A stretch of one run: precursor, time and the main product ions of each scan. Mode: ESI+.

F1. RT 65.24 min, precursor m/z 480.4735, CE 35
207.2660|120 / 244.8596|88 / 293.0552|128 / 296.1593|93 / 392.4673|110 / 393.2355|134 / 408.1098|87 / 434.2895|154 / 462.3925|999 / 463.2979|207

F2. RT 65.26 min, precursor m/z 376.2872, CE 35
154.8344|220 / 302.2587|147 / 313.1881|155 / 317.1372|210 / 331.0948|218 / 334.6780|350 / 340.2082|286 / 341.2520|729 / 358.0974|999 / 359.0518|633

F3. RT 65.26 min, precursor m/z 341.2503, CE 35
247.2373|50 / 323.3260|999

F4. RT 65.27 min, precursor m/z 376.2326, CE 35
301.1379|136 / 308.9206|193 / 327.0122|160 / 330.1478|149 / 334.9446|254 / 341.1759|541 / 345.3391|331 / 357.1750|145 / 358.2681|999 / 359.2567|319

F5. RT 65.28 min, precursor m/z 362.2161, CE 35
174.9443|198 / 185.2010|152 / 284.8060|312 / 291.0578|191 / 316.1042|141 / 326.9135|143 / 331.1017|273 / 343.1687|421 / 344.2179|999 / 344.9811|535

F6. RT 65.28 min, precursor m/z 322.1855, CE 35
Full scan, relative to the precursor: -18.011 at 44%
111.0057|107 / 157.0011|104 / 167.1707|67 / 266.1446|92 / 275.9446|207 / 286.7047|95 / 291.1144|96 / 294.1783|134 / 304.0888|999 / 305.1335|214

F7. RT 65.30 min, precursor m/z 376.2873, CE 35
192.9997|158 / 235.2454|155 / 317.3196|155 / 323.0619|200 / 327.3299|178 / 334.6796|188 / 340.6781|374 / 349.2231|205 / 358.4037|999 / 359.1223|797

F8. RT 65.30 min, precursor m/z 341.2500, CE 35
247.2624|44 / 323.2322|999

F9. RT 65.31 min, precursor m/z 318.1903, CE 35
157.0147|88 / 171.0667|55 / 183.1357|52 / 241.2459|81 / 262.0703|118 / 276.9977|55 / 282.9662|407 / 287.0859|62 / 300.3729|719 / 301.0221|999

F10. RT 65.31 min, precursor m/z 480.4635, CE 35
186.9107|101 / 214.7666|148 / 336.7331|100 / 403.1171|117 / 420.2155|317 / 422.1608|119 / 423.2511|162 / 444.7928|290 / 462.2850|999 / 463.2722|369

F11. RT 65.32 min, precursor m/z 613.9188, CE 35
367.1671|542 / 411.0145|571 / 459.1735|558 / 469.2832|495 / 481.4803|431 / 499.2032|779 / 553.3594|999 / 557.0112|400 / 595.5085|831 / 596.4523|640

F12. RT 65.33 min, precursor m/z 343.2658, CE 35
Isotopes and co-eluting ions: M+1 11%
240.2329|999 / 325.1909|793

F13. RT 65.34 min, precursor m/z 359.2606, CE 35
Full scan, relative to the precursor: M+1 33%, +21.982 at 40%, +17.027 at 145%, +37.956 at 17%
271.2337|95 / 313.1804|47 / 314.0315|42 / 318.1271|47 / 323.3957|119 / 341.2358|999

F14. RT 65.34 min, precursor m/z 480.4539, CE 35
224.9997|237 / 335.0931|261 / 402.8814|307 / 411.1588|254 / 423.1180|352 / 435.0312|469 / 445.3068|284 / 462.3625|999 / 463.0388|533 / 463.6541|271

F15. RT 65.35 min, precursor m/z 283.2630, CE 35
94.9459|185 / 109.0044|265 / 121.1050|111 / 122.9129|184 / 135.1773|174 / 149.1484|198 / 151.0950|146 / 225.0639|115 / 247.2129|402 / 265.1254|999

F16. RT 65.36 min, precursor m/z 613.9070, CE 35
294.2322|475 / 297.1707|519 / 323.0184|537 / 387.4622|528 / 399.2489|999 / 536.2072|563 / 551.3410|494 / 553.2279|499 / 567.3119|649 / 596.1470|852

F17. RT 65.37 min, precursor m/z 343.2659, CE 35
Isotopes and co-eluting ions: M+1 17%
240.2250|790 / 325.2577|999

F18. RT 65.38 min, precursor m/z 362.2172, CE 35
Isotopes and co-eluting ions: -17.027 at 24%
235.0374|60 / 248.2459|156 / 298.2199|56 / 299.0845|60 / 306.1497|72 / 327.0752|229 / 331.1212|214 / 334.2357|119 / 344.1617|999 / 345.1836|249

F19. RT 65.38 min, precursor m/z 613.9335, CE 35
251.2620|606 / 311.0193|676 / 380.3425|520 / 387.3562|604 / 441.2833|572 / 499.4269|681 / 541.7698|594 / 556.4567|510 / 595.1178|891 / 595.7476|999

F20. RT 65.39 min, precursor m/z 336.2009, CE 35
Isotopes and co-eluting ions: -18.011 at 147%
114.9982|148 / 123.0678|334 / 169.1573|179 / 251.2306|466 / 258.1521|122 / 273.9249|156 / 290.3166|154 / 295.1195|165 / 318.0679|760 / 319.0405|999

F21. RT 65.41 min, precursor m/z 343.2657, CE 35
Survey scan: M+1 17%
240.2127|469 / 307.3136|46 / 325.2387|999

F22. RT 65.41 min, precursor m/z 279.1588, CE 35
148.9726|378 / 166.9506|238 / 193.0700|260 / 204.9910|999 / 209.1027|172 / 221.1005|337 / 235.0073|444 / 238.0308|180 / 253.1156|168 / 261.0755|415

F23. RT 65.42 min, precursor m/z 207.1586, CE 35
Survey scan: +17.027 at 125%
88.9693|245 / 133.0871|456 / 145.0508|337 / 150.9839|999 / 189.1219|122 / 191.0084|40

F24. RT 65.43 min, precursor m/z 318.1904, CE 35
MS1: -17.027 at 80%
123.0129|72 / 201.0095|55 / 241.0666|77 / 272.2020|74 / 274.3012|62 / 274.9698|64 / 277.0868|113 / 283.0422|212 / 300.2296|237 / 300.9975|999

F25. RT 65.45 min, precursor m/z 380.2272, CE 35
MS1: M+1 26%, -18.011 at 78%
156.1961|70 / 210.9452|114 / 266.0810|89 / 281.1837|85 / 321.3317|80 / 339.0724|85 / 343.8906|95 / 361.2249|141 / 362.2271|999 / 363.0654|317

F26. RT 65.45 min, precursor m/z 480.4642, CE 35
255.7807|133 / 278.2359|120 / 365.2391|158 / 377.1369|124 / 421.2335|158 / 434.3553|248 / 444.1906|117 / 445.1580|203 / 462.2423|999 / 463.0392|182

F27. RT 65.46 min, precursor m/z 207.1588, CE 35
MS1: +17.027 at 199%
88.9723|203 / 133.0302|579 / 145.0266|342 / 151.0232|999 / 189.0862|97

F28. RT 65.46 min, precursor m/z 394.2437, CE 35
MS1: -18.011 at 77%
178.9417|78 / 207.1103|69 / 227.9549|69 / 240.2632|83 / 274.1823|70 / 320.3398|51 / 350.0786|136 / 362.1773|41 / 378.3958|999 / 379.3633|148

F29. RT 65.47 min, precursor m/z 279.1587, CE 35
120.9020|101 / 148.9563|175 / 192.9831|342 / 204.8079|999 / 221.1431|482 / 223.1373|111 / 235.0463|304 / 243.2720|166 / 253.0080|183 / 261.2309|406

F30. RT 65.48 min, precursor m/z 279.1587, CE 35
148.8959|295 / 167.1891|137 / 193.0334|182 / 201.1982|86 / 204.8928|999 / 221.0639|264 / 235.1643|432 / 237.0536|130 / 261.1050|360 / 263.0728|161

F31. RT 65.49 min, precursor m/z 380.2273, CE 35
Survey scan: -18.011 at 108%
206.0965|124 / 252.2984|114 / 292.0822|69 / 323.0602|87 / 332.2753|83 / 339.1101|184 / 343.9157|88 / 344.7578|56 / 362.2732|999 / 363.1475|96

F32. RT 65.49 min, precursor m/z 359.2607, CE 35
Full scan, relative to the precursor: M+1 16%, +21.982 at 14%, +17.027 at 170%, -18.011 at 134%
126.8918|58 / 133.0913|79 / 135.0932|63 / 271.0969|51 / 300.9604|75 / 315.2633|105 / 323.2205|240 / 324.2122|68 / 341.2720|999 / 342.1316|56

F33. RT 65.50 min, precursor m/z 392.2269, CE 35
148.9780|999 / 150.0839|495 / 167.0528|235 / 168.0075|85 / 279.8542|192 / 303.0425|61 / 341.1745|82 / 374.3929|260 / 375.1104|133 / 377.9023|62

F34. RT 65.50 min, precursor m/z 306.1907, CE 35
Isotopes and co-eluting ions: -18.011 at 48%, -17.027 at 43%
113.0299|157 / 125.1227|117 / 184.0440|105 / 260.1144|115 / 264.8884|384 / 271.2653|261 / 275.1658|112 / 288.1803|999 / 288.9719|963 / 297.0319|115

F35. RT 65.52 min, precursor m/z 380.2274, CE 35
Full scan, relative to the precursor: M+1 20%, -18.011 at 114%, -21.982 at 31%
225.2143|122 / 253.0969|82 / 264.3193|84 / 304.1963|62 / 335.2211|55 / 336.0106|119 / 345.3933|109 / 346.2963|59 / 362.2842|999 / 371.7328|84

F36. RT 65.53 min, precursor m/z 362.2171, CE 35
139.0347|125 / 228.0528|87 / 299.1455|176 / 302.1714|153 / 313.1916|152 / 320.2719|133 / 326.2210|153 / 327.0478|330 / 331.0002|139 / 344.3415|999

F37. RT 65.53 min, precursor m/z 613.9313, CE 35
192.9714|339 / 218.9389|674 / 293.2940|213 / 304.9815|217 / 455.0401|346 / 497.5435|593 / 539.4141|362 / 572.8600|430 / 595.4062|999 / 604.3934|387

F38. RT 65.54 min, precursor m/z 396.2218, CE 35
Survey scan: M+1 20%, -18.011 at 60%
196.8775|68 / 262.2888|48 / 308.3639|55 / 315.9156|65 / 321.8054|72 / 334.3820|45 / 355.0287|101 / 377.3671|456 / 378.1781|999 / 379.1492|159

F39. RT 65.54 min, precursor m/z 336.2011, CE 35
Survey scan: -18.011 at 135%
96.8969|154 / 113.0457|143 / 123.0228|220 / 125.0386|200 / 169.0243|407 / 172.9126|181 / 290.1902|226 / 301.0080|323 / 318.1645|999 / 319.1400|450

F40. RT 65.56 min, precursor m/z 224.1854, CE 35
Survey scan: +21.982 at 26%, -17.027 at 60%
178.1538|40 / 182.9475|999 / 207.0206|905 / 208.0658|225

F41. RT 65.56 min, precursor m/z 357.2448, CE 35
321.2086|61 / 338.6732|84 / 339.3607|999

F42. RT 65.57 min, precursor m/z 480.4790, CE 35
237.1976|290 / 354.9254|210 / 364.2508|320 / 365.1546|237 / 393.1038|259 / 406.1777|229 / 420.4129|222 / 421.4962|389 / 440.4254|291 / 462.2141|999

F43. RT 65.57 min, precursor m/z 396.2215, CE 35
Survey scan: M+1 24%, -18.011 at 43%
295.1703|66 / 296.9228|62 / 302.2508|69 / 360.7920|92 / 377.2834|272 / 378.2411|999

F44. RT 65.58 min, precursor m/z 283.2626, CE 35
94.9510|136 / 109.0275|222 / 121.0502|137 / 135.0995|142 / 149.0550|140 / 225.1523|113 / 247.2435|459 / 255.1591|106 / 265.1209|999 / 267.1405|111

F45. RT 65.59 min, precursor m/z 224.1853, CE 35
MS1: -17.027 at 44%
182.8702|999 / 200.7614|62 / 207.0114|845 / 208.1087|177

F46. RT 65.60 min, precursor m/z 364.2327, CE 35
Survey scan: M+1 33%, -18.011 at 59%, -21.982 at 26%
153.1054|61 / 235.2385|64 / 262.0925|98 / 288.3441|69 / 306.2496|106 / 318.0067|82 / 318.8700|95 / 345.2720|105 / 346.3184|999 / 355.6940|134

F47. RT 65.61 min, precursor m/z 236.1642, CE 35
150.9666|78 / 166.0267|999

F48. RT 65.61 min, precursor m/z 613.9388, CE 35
325.6962|539 / 355.2864|462 / 369.2967|420 / 397.3582|352 / 528.3077|423 / 553.6088|999 / 592.6702|499 / 595.4717|885 / 596.3626|438 / 605.1078|325

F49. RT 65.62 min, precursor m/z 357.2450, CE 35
321.3456|91 / 339.2079|999

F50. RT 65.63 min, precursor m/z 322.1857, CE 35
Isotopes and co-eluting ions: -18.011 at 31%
97.0586|91 / 127.0607|73 / 151.0373|101 / 262.1866|107 / 266.1424|87 / 276.0020|369 / 278.0855|117 / 286.2779|208 / 303.8752|999 / 305.2276|196

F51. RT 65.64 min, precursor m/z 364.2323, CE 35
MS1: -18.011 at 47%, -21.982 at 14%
113.0903|87 / 169.0848|120 / 251.0680|154 / 267.2127|85 / 310.3156|212 / 314.8975|105 / 323.0411|113 / 346.0973|999 / 346.8611|252 / 348.7088|113

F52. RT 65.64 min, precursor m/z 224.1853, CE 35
182.9523|999 / 206.9572|840 / 208.0678|212

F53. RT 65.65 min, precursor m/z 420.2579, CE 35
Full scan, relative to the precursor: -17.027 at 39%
152.9828|64 / 288.0076|103 / 323.0786|83 / 326.8989|130 / 330.6782|151 / 344.0168|141 / 357.1411|216 / 384.8755|308 / 402.3500|999 / 403.1575|219

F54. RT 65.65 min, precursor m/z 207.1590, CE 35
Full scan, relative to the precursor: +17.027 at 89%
88.9842|174 / 132.9958|548 / 145.0086|324 / 151.0660|999 / 189.0598|98 / 191.0168|42

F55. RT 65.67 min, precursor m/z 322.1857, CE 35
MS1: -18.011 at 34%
98.9557|209 / 110.9926|291 / 260.0759|145 / 263.1920|209 / 275.8777|271 / 280.9415|137 / 287.0062|201 / 293.8656|187 / 304.1115|999 / 305.2430|249

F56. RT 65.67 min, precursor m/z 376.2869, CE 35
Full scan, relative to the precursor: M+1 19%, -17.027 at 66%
162.8503|145 / 273.2076|147 / 313.1334|149 / 326.8337|289 / 333.2607|142 / 334.9661|220 / 341.2250|356 / 352.9096|139 / 358.1840|910 / 359.1305|999

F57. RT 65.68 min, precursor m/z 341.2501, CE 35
247.2218|44 / 323.1974|999

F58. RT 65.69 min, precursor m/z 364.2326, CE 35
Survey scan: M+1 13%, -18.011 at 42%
112.9669|133 / 235.1337|85 / 276.2593|190 / 305.2416|158 / 313.2452|138 / 319.0168|113 / 328.2958|250 / 340.3454|86 / 346.2468|999 / 347.0654|451

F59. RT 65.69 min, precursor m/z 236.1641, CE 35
151.0907|84 / 165.9994|999

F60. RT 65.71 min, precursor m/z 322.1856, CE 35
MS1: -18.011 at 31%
111.0147|384 / 157.1548|78 / 236.9863|89 / 259.8550|124 / 275.9421|450 / 276.9447|166 / 281.3391|85 / 294.0107|97 / 303.9612|999 / 305.1324|269

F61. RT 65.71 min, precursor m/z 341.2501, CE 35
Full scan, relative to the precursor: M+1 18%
305.1047|41 / 323.2841|999

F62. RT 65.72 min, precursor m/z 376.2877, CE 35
216.8920|107 / 239.0816|169 / 302.2520|121 / 313.3551|131 / 327.1860|121 / 330.0155|244 / 341.0103|161 / 358.4185|636 / 359.2774|999 / 360.0968|185

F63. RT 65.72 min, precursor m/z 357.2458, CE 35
269.1084|43 / 311.2446|48 / 321.3235|73 / 339.2800|999

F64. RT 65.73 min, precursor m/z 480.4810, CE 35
173.1592|330 / 324.9785|203 / 380.2697|253 / 383.4471|410 / 392.1892|304 / 411.2560|233 / 423.1735|599 / 444.1659|235 / 444.8331|322 / 463.3858|999

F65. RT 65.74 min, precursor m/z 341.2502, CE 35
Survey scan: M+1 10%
247.2339|52 / 323.1996|999

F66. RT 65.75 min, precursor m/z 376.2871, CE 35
239.1460|267 / 313.0829|373 / 327.0740|331 / 330.3996|725 / 334.9344|269 / 340.3898|359 / 341.2526|564 / 353.2696|342 / 358.2933|999 / 359.2129|815

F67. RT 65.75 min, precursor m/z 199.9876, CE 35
158.9155|999 / 182.2060|50

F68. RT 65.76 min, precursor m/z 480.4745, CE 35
293.1404|249 / 323.1602|246 / 396.7872|240 / 420.0575|327 / 422.4599|435 / 423.2852|273 / 444.9632|541 / 461.7321|198 / 462.3817|999 / 463.2453|714

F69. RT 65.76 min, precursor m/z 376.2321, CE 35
126.9605|140 / 171.0889|180 / 180.1879|170 / 231.9605|147 / 233.1649|166 / 235.0756|151 / 340.8070|626 / 341.4073|215 / 358.2071|623 / 359.1894|999

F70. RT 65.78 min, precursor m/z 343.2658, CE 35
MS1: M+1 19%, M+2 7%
307.2499|40 / 325.2505|999

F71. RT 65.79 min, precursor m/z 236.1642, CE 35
150.9719|99 / 166.0937|999

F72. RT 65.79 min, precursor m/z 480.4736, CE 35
251.2520|359 / 264.9839|368 / 391.3517|446 / 392.3203|516 / 402.9657|659 / 422.1914|336 / 435.0266|475 / 444.7925|609 / 462.6763|999 / 471.0636|392

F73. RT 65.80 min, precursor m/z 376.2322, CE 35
168.9420|229 / 220.0827|100 / 299.1270|128 / 324.8578|110 / 327.3698|186 / 341.1589|413 / 346.2505|142 / 358.0678|506 / 358.8069|999 / 359.4204|327

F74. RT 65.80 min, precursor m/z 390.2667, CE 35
123.0769|106 / 293.0982|148 / 322.8378|148 / 327.1135|101 / 341.1590|999 / 344.9562|102 / 347.2953|130 / 350.8986|128 / 372.3028|875 / 373.1554|250

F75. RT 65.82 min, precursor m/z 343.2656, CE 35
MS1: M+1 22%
325.2200|999

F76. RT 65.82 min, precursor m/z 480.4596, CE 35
226.1360|237 / 309.1902|216 / 393.3286|235 / 421.4454|330 / 422.1851|358 / 435.3727|268 / 451.2245|225 / 462.3688|999 / 463.0791|402 / 470.7816|293

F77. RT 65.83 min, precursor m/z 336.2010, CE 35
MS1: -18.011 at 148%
114.9816|160 / 123.0068|388 / 169.1129|425 / 200.9953|174 / 290.2092|187 / 300.3132|249 / 300.9583|291 / 318.3048|999 / 319.0931|671 / 323.9113|301

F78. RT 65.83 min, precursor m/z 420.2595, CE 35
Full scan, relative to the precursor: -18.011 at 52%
225.0284|273 / 268.8301|243 / 325.1964|147 / 357.1434|420 / 379.7406|197 / 384.8532|268 / 391.0282|260 / 402.2597|542 / 403.2132|999 / 411.4325|310

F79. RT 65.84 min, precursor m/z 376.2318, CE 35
110.8784|174 / 177.1067|191 / 272.0518|268 / 298.9421|258 / 313.2478|205 / 327.2701|295 / 333.6533|368 / 341.0141|643 / 358.1633|999 / 359.0279|691

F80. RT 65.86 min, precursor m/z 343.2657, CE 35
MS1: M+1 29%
325.2216|999

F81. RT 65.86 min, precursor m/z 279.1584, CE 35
149.0147|345 / 193.0704|357 / 203.1895|95 / 204.8537|999 / 219.1834|96 / 221.2394|256 / 233.1064|108 / 235.0585|449 / 261.1353|481 / 263.0857|315

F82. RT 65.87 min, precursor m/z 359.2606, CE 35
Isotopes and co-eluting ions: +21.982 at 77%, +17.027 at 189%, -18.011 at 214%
271.1616|43 / 313.3450|76 / 323.2964|122 / 341.2688|999

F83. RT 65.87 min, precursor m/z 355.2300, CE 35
267.0145|79 / 281.1357|44 / 313.1901|44 / 313.9888|170 / 319.3348|42 / 337.1813|999

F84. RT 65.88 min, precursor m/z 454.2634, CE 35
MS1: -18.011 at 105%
324.1046|214 / 394.2365|295 / 395.1731|338 / 407.4344|286 / 408.1063|290 / 411.2405|262 / 418.9605|399 / 426.3873|184 / 435.5058|223 / 436.4772|999

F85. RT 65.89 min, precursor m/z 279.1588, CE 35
148.9875|370 / 193.0450|409 / 204.8046|999 / 221.1158|324 / 235.0263|561 / 237.1503|171 / 243.1522|230 / 252.8932|215 / 261.2975|419 / 263.0090|202

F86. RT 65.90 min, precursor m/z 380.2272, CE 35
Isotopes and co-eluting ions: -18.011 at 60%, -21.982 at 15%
154.1581|173 / 219.0049|132 / 219.9974|119 / 237.9541|139 / 292.1046|165 / 304.2679|230 / 322.2203|175 / 339.0614|361 / 344.3574|292 / 362.1814|999

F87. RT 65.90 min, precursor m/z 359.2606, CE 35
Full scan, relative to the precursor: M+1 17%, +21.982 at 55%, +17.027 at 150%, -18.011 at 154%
255.2119|46 / 265.1201|99 / 271.2062|79 / 294.9843|54 / 312.6949|40 / 313.3438|40 / 323.3485|135 / 341.2721|999

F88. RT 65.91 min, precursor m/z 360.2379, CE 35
116.0029|84 / 123.0227|89 / 161.9746|83 / 164.9959|155 / 212.2270|109 / 283.0574|105 / 318.2451|151 / 325.2729|297 / 342.1894|990 / 343.0718|999

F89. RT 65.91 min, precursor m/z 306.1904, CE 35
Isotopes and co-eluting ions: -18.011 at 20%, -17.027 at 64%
96.8817|116 / 100.8588|196 / 111.0418|182 / 112.9894|321 / 171.0092|160 / 260.3037|151 / 262.0389|113 / 265.0435|137 / 288.0361|503 / 288.9439|999

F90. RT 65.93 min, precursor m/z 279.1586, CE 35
148.9970|236 / 192.9990|338 / 201.0385|181 / 204.2498|121 / 204.9623|999 / 221.1736|541 / 234.8757|607 / 237.2852|156 / 261.2099|311 / 263.0774|185

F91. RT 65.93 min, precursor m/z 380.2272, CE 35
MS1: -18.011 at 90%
214.1413|126 / 223.0017|143 / 265.0632|127 / 308.9763|138 / 318.3632|169 / 320.1570|140 / 339.2248|159 / 344.3173|132 / 362.2506|999 / 363.0039|291

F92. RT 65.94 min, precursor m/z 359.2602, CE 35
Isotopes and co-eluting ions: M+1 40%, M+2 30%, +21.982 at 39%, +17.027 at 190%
247.2772|41 / 271.2002|45 / 323.1744|58 / 327.9891|46 / 341.2164|999

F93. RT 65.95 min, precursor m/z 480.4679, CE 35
215.9290|327 / 267.3157|190 / 354.3971|250 / 366.3179|176 / 421.2289|126 / 435.2367|320 / 444.9407|155 / 447.3383|127 / 462.1962|999 / 463.0963|708

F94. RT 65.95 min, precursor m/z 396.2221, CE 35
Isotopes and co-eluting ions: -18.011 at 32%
153.0178|64 / 265.2077|70 / 305.2900|75 / 310.7320|92 / 338.3978|63 / 361.1805|117 / 368.3866|213 / 377.1131|338 / 378.2368|999 / 379.1920|190

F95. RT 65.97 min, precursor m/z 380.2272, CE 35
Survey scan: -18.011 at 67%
169.1124|106 / 279.2774|86 / 308.0548|107 / 319.9260|108 / 321.2961|86 / 322.3221|191 / 333.7451|94 / 345.3230|79 / 362.4036|999 / 363.2913|161

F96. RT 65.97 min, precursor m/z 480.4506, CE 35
169.1563|143 / 177.1614|147 / 350.1504|157 / 368.9265|165 / 381.1196|163 / 385.1961|135 / 418.4079|161 / 434.4173|201 / 462.4294|999 / 463.3795|279

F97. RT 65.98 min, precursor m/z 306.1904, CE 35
113.0179|213 / 115.0917|143 / 242.8351|351 / 264.9017|266 / 268.2381|162 / 270.0820|230 / 270.8221|846 / 282.6908|184 / 288.0659|999 / 289.0916|941

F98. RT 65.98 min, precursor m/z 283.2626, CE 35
94.9877|307 / 109.0038|201 / 123.0510|181 / 135.1155|181 / 149.1143|207 / 163.1303|91 / 182.9274|124 / 247.2843|507 / 265.2245|999 / 267.1523|136

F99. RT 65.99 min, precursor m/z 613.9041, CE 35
309.1946|523 / 323.2421|879 / 367.2650|830 / 393.2943|515 / 409.1987|657 / 563.3603|544 / 569.0826|718 / 578.5741|661 / 595.4337|543 / 596.2253|999

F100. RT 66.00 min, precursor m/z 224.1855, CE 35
182.8798|999 / 206.0375|60 / 207.0931|919 / 208.1405|216

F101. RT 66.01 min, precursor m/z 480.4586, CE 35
392.3368|325 / 393.1210|319 / 421.4010|301 / 423.3360|577 / 434.2025|313 / 437.2588|323 / 445.0972|372 / 462.2308|628 / 463.3858|999 / 471.0219|300

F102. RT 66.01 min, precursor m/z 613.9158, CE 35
261.1823|564 / 279.3017|689 / 307.0139|659 / 379.3487|822 / 421.2507|664 / 549.5726|587 / 554.5873|624 / 591.7913|999 / 595.9313|709 / 604.6799|604

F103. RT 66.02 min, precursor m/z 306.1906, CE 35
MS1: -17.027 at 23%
110.9863|112 / 112.9920|70 / 260.1381|104 / 264.1472|67 / 264.9760|218 / 271.2018|236 / 273.9845|70 / 284.7519|70 / 288.2286|999 / 289.2662|488

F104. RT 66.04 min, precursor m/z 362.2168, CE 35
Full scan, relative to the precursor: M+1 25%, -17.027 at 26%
121.0609|115 / 208.9680|117 / 241.0947|183 / 253.2542|139 / 304.0391|112 / 306.3677|198 / 320.2730|126 / 343.7029|116 / 344.3755|999 / 345.0920|179

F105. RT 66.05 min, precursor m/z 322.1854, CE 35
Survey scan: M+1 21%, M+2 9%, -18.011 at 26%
95.0375|119 / 111.0025|243 / 112.9679|201 / 248.0992|159 / 251.2922|115 / 285.8145|123 / 286.7861|175 / 290.8908|127 / 304.1682|999 / 305.0641|180

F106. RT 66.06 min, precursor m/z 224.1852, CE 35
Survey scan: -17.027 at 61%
182.9657|999 / 200.8503|45 / 207.0208|918 / 207.9220|220

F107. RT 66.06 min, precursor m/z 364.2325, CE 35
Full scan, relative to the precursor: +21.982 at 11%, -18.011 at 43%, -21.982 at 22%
156.9946|80 / 185.9862|67 / 207.0161|105 / 279.2339|108 / 297.1381|104 / 306.0294|136 / 328.9088|75 / 334.1453|97 / 346.3044|999 / 347.0842|195

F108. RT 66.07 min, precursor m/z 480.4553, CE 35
208.9350|180 / 281.2450|156 / 340.0479|237 / 393.2563|204 / 420.3514|156 / 422.3733|422 / 423.4791|300 / 439.4333|314 / 462.2218|999 / 463.2632|500

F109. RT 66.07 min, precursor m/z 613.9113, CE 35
285.1024|504 / 335.3807|426 / 367.1797|711 / 454.2671|785 / 471.1926|548 / 483.0344|665 / 567.0614|518 / 593.1999|603 / 595.3685|999 / 596.5604|519

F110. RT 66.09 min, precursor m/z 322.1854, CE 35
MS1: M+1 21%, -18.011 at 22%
99.0620|142 / 110.9955|199 / 112.9874|85 / 260.0066|76 / 276.1343|60 / 281.2512|78 / 286.8416|73 / 298.8683|72 / 304.0516|999 / 305.0412|175

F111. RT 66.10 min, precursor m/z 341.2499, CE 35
247.2104|55 / 323.3376|999

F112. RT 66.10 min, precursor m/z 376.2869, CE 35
113.0944|180 / 152.8735|102 / 175.8912|153 / 196.9816|146 / 199.0458|131 / 333.1882|100 / 346.3971|162 / 348.3276|212 / 358.1858|901 / 359.0529|999

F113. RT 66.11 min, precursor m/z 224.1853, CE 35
182.8953|999 / 200.8615|74 / 206.2151|57 / 207.0764|749 / 207.9555|185

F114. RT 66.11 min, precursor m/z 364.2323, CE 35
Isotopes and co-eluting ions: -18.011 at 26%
113.0183|53 / 156.9675|53 / 161.9358|74 / 235.9440|58 / 246.0967|58 / 294.8950|81 / 327.9968|79 / 345.2455|62 / 346.2763|999 / 347.2935|86

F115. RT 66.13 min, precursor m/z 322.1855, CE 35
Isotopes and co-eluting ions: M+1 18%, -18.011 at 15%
111.0039|303 / 113.0674|78 / 136.9731|52 / 212.1236|53 / 251.2963|55 / 266.2303|61 / 277.1077|48 / 278.2319|57 / 303.9865|999 / 304.9691|207

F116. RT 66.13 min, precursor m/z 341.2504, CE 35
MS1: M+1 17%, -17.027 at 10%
121.0065|40 / 247.2726|49 / 305.1754|45 / 323.2424|999

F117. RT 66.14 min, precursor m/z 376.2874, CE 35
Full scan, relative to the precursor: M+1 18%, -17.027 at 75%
137.0598|213 / 239.1916|181 / 271.0995|199 / 302.0455|191 / 313.3101|251 / 331.1825|382 / 339.9063|217 / 340.8735|889 / 358.2867|999 / 359.0164|659

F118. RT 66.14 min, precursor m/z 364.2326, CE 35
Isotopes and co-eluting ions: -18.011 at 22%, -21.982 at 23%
122.9291|350 / 259.7595|130 / 302.2965|209 / 312.3311|141 / 322.8936|151 / 328.2685|246 / 332.2050|141 / 346.2653|999 / 347.3023|266 / 355.3801|363

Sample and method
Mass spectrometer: LTQ-FT (Thermo Fisher Scientific)
This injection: blank injection
Data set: LC-MS analysis of parsley
Repository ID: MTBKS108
